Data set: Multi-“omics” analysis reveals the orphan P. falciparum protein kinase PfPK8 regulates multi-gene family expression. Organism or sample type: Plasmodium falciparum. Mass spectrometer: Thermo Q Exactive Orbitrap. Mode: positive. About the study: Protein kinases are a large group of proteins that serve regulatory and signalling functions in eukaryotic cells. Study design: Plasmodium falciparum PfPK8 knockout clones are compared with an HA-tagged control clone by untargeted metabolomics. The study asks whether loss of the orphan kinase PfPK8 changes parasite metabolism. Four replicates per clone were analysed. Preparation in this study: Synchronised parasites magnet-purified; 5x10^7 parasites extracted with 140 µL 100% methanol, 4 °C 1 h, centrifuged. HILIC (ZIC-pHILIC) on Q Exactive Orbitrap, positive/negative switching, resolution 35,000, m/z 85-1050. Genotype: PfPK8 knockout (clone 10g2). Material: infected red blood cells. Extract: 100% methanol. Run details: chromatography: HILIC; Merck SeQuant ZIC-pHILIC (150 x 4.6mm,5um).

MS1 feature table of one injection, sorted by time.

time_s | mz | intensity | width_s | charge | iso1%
849 | 308.159 | 4.8e5 | 11 | - | -
849 | 213.090 | 4.1e5 | 13 | - | -
849 | 230.079 | 3.8e5 | 12 | - | -
849 | 194.118 | 2.5e5 | 7 | - | -
849 | 993.179 | 2.5e5 | 8 | - | -
849 | 1126.240 | 1.3e5 | 7 | - | -
850 | 308.022 | 4.6e5 | 6 | - | -
850 | 200.068 | 1.9e5 | 9 | - | -
851 | 184.055 | 3.8e5 | 5 | - | -
851 | 215.619 | 2.3e5 | 5 | - | -
851 | 526.874 | 2.1e5 | 9 | - | -
851 | 88.076 | 1.9e5 | 4 | - | -
852 | 365.112 | 2.6e5 | 7 | - | -
852 | 697.690 | 1.8e5 | 7 | - | -
852 | 220.100 | 1.7e5 | 9 | - | -
853 | 239.139 | 6.5e5 | 13 | - | -
853 | 637.156 | 4.9e5 | 16 | - | -
853 | 520.176 | 4.0e5 | 12 | - | -
853 | 247.166 | 3.8e5 | 35 | - | -
853 | 304.113 | 3.8e5 | 14 | - | -
853 | 439.193 | 3.5e5 | 13 | - | -
853 | 786.598 | 1.7e5 | 7 | - | -
853 | 735.572 | 1.7e5 | 13 | - | -
853 | 174.087 | 1.6e5 | 9 | - | -
854 | 266.142 | 3.5e5 | 6 | - | -
854 | 145.049 | 3.3e5 | 7 | - | -
854 | 875.699 | 2.7e5 | 7 | 2 | 81
854 | 340.315 | 2.4e5 | 8 | - | -
854 | 163.060 | 1.9e5 | 9 | - | -
854 | 722.159 | 1.8e5 | 7 | - | -
854 | 163.071 | 1.5e5 | 8 | - | -
854 | 351.251 | 1.4e5 | 9 | - | -
854 | 180.087 | 1.4e6 | 9 | - | -
854 | 780.203 | 1.0e6 | 9 | 1 | 27
854 | 346.047 | 6.9e5 | 22 | - | -
854 | 491.157 | 5.0e5 | 16 | - | -
854 | 430.193 | 4.4e5 | 13 | - | -
854 | 340.303 | 3.9e5 | 11 | - | -
854 | 161.096 | 3.7e5 | 40 | - | -
854 | 383.115 | 1.9e5 | 3 | - | -
854 | 219.027 | 1.9e5 | 9 | - | -
854 | 343.304 | 1.7e5 | 11 | - | -
854 | 453.410 | 1.3e5 | 9 | - | -
855 | 276.119 | 6.1e5 | 10 | - | -
855 | 252.108 | 5.7e5 | 12 | - | -
855 | 470.144 | 4.2e5 | 12 | 1 | 32
855 | 802.182 | 2.3e5 | 7 | - | -
855 | 210.089 | 1.7e5 | 10 | - | -
855 | 789.548 | 1.3e5 | 9 | - | -
856 | 203.053 | 6.6e5 | 9 | - | -
856 | 300.084 | 2.2e5 | 15 | - | -
857 | 132.048 | 2.0e5 | 5 | - | -
857 | 340.191 | 1.3e5 | 9 | - | -
857 | 260.170 | 1.3e5 | 9 | - | -
858 | 716.521 | 2.0e5 | 18 | - | -
858 | 420.057 | 1.6e5 | 10 | - | -
858 | 638.155 | 1.6e5 | 9 | - | -
858 | 511.075 | 1.5e5 | 7 | - | -
858 | 452.359 | 1.4e5 | 32 | - | -
859 | 495.102 | 7.8e5 | 10 | 1 | 21
859 | 518.293 | 5.7e5 | 14 | 1 | 35
859 | 788.543 | 2.0e5 | 27 | - | -
859 | 219.134 | 1.9e5 | 7 | - | -
859 | 146.165 | 1.6e5 | 6 | - | -
859 | 598.417 | 1.4e5 | 9 | - | -
860 | 258.081 | 1.1e6 | 16 | - | -
860 | 184.056 | 5.0e5 | 7 | - | -
860 | 262.050 | 2.3e5 | 7 | - | -
860 | 86.060 | 2.3e5 | 13 | - | -
860 | 343.153 | 2.0e5 | 5 | - | -
860 | 340.717 | 1.9e5 | 15 | - | -
860 | 453.278 | 1.5e5 | 15 | - | -
861 | 120.057 | 4.1e5 | 14 | - | -
861 | 742.535 | 2.1e5 | 18 | - | -
862 | 148.077 | 1.1e6 | 6 | - | -
862 | 258.147 | 5.6e5 | 7 | - | -
862 | 280.092 | 5.4e5 | 11 | - | -
862 | 812.540 | 2.4e5 | 8 | - | -
862 | 184.096 | 2.4e5 | 7 | - | -
862 | 212.074 | 2.0e5 | 22 | - | -
862 | 152.032 | 1.6e5 | 18 | - | -
863 | 412.796 | 4.0e5 | 65 | - | -
863 | 279.119 | 2.8e5 | 7 | - | -
863 | 768.550 | 2.1e5 | 10 | - | -
863 | 329.244 | 1.5e5 | 16 | - | -
864 | 234.133 | 3.2e5 | 4 | - | -
864 | 227.064 | 3.0e5 | 8 | - | -
864 | 125.000 | 3.0e5 | 13 | - | -
864 | 227.677 | 2.7e5 | 8 | - | -
864 | 213.026 | 2.4e5 | 7 | - | -
864 | 359.148 | 2.0e5 | 14 | - | -
864 | 290.117 | 1.9e5 | 7 | - | -
864 | 359.192 | 1.9e5 | 9 | - | -
864 | 336.048 | 1.9e5 | 19 | - | -
864 | 86.096 | 1.8e5 | 10 | - | -
865 | 563.267 | 2.5e5 | 9 | - | -
865 | 276.196 | 2.4e5 | 6 | - | -
866 | 258.139 | 1.0e6 | 7 | - | -
866 | 258.073 | 5.7e5 | 8 | - | -
866 | 184.090 | 5.2e5 | 19 | - | -
866 | 352.135 | 3.4e5 | 11 | - | -
866 | 120.053 | 2.4e5 | 10 | - | -
866 | 130.037 | 2.1e5 | 9 | - | -
866 | 180.100 | 2.0e5 | 7 | - | -
866 | 792.562 | 1.8e5 | 11 | - | -
867 | 205.082 | 1.5e6 | 12 | - | -
867 | 260.114 | 1.0e6 | 12 | - | -
867 | 299.712 | 3.6e5 | 9 | - | -
867 | 258.155 | 3.2e5 | 9 | - | -
867 | 114.055 | 2.8e5 | 16 | - | -
867 | 748.576 | 2.2e5 | 15 | - | -
867 | 187.126 | 1.9e5 | 14 | - | -
868 | 149.058 | 9.9e5 | 12 | - | -
868 | 432.220 | 5.3e5 | 10 | - | -
868 | 573.251 | 3.4e5 | 10 | - | -
868 | 317.097 | 2.8e5 | 8 | - | -
868 | 228.099 | 2.5e5 | 7 | - | -
868 | 285.119 | 2.4e5 | 6 | - | -
868 | 343.306 | 2.4e5 | 26 | - | -
868 | 130.967 | 2.3e5 | 7 | - | -
868 | 1012.632 | 2.2e5 | 9 | - | -
868 | 158.154 | 1.8e5 | 13 | - | -
869 | 198.089 | 9.8e5 | 11 | - | -
869 | 144.138 | 5.1e5 | 24 | - | -
869 | 219.098 | 4.7e5 | 9 | - | -
869 | 485.199 | 4.3e5 | 32 | 1 | 22
869 | 235.689 | 4.3e5 | 7 | - | -
869 | 131.034 | 3.6e5 | 9 | - | -
869 | 251.164 | 3.5e5 | 12 | - | -
869 | 300.203 | 3.3e5 | 7 | - | -
869 | 169.086 | 3.2e5 | 25 | - | -
869 | 239.106 | 3.1e5 | 9 | - | -
869 | 245.149 | 3.0e5 | 7 | - | -
869 | 323.164 | 2.8e5 | 9 | - | -
869 | 763.228 | 2.8e5 | 6 | - | -
869 | 732.551 | 2.4e5 | 6 | - | -
869 | 258.180 | 2.1e5 | 10 | - | -
869 | 403.193 | 1.9e5 | 7 | - | -
869 | 171.102 | 1.9e5 | 28 | - | -
869 | 431.261 | 1.8e5 | 5 | - | -
869 | 373.254 | 1.3e5 | 9 | - | -
870 | 90.055 | 9.8e5 | 4 | - | -
870 | 328.111 | 4.0e5 | 10 | - | -
870 | 122.096 | 3.2e5 | 42 | - | -
870 | 201.087 | 2.5e5 | 8 | - | -
870 | 317.082 | 2.1e5 | 14 | - | -
870 | 196.105 | 1.8e5 | 9 | - | -
870 | 937.607 | 1.5e5 | 13 | - | -
870 | 287.064 | 2.6e5 | 9 | - | -
870 | 497.208 | 1.7e5 | 8 | - | -
870 | 464.136 | 1.6e5 | 12 | - | -
871 | 148.075 | 1.3e6 | 7 | - | -
871 | 271.090 | 7.0e5 | 12 | - | -
871 | 426.047 | 3.9e5 | 14 | - | -
871 | 686.345 | 2.1e5 | 5 | - | -
871 | 192.138 | 2.1e5 | 17 | - | -
871 | 447.026 | 2.0e5 | 13 | - | -
871 | 133.073 | 1.8e5 | 14 | - | -
871 | 347.248 | 1.6e5 | 6 | - | -
871 | 556.192 | 1.4e5 | 9 | - | -
871 | 673.144 | 1.2e5 | 8 | - | -
872 | 303.138 | 4.4e5 | 19 | - | -
872 | 186.016 | 4.0e5 | 14 | - | -
872 | 184.051 | 3.6e5 | 23 | - | -
872 | 787.667 | 3.1e5 | 19 | - | -
872 | 100.112 | 2.3e5 | 9 | - | -
872 | 332.257 | 1.9e5 | 10 | - | -
872 | 310.113 | 1.7e5 | 11 | - | -
872 | 190.107 | 1.7e5 | 6 | - | -
873 | 190.082 | 3.4e5 | 12 | - | -
873 | 382.172 | 1.4e5 | 7 | - | -
874 | 326.182 | 4.4e5 | 12 | - | -
874 | 455.117 | 2.1e5 | 8 | - | -
874 | 422.105 | 2.0e5 | 5 | - | -
874 | 605.549 | 1.8e5 | 6 | - | -
874 | 101.071 | 1.4e5 | 37 | - | -
875 | 342.133 | 2.9e5 | 9 | - | -
875 | 132.087 | 2.3e5 | 12 | - | -
875 | 330.046 | 2.1e5 | 9 | - | -
875 | 351.250 | 1.3e5 | 8 | - | -
875 | 212.064 | 1.3e5 | 7 | - | -
876 | 271.104 | 3.6e5 | 12 | - | -
876 | 232.101 | 2.7e5 | 13 | - | -
876 | 545.293 | 1.7e5 | 9 | - | -
876 | 163.595 | 1.7e5 | 5 | - | -
876 | 265.180 | 1.4e5 | 9 | - | -
876 | 114.091 | 1.2e5 | 22 | - | -
877 | 308.065 | 1.1e6 | 10 | 1 | 10
877 | 270.118 | 1.0e6 | 9 | - | -
877 | 156.088 | 8.5e5 | 7 | - | -
877 | 441.343 | 2.1e5 | 25 | - | -
877 | 219.027 | 1.7e5 | 8 | - | -
877 | 130.967 | 1.3e5 | 6 | - | -
877 | 248.149 | 1.3e5 | 15 | - | -
877 | 186.136 | 1.3e5 | 7 | - | -
877 | 163.060 | 1.3e5 | 8 | - | -
877 | 183.101 | 1.2e5 | 4 | - | -
878 | 347.192 | 3.2e5 | 14 | - | -
878 | 112.050 | 3.0e5 | 10 | - | -
878 | 320.074 | 2.4e5 | 8 | - | -
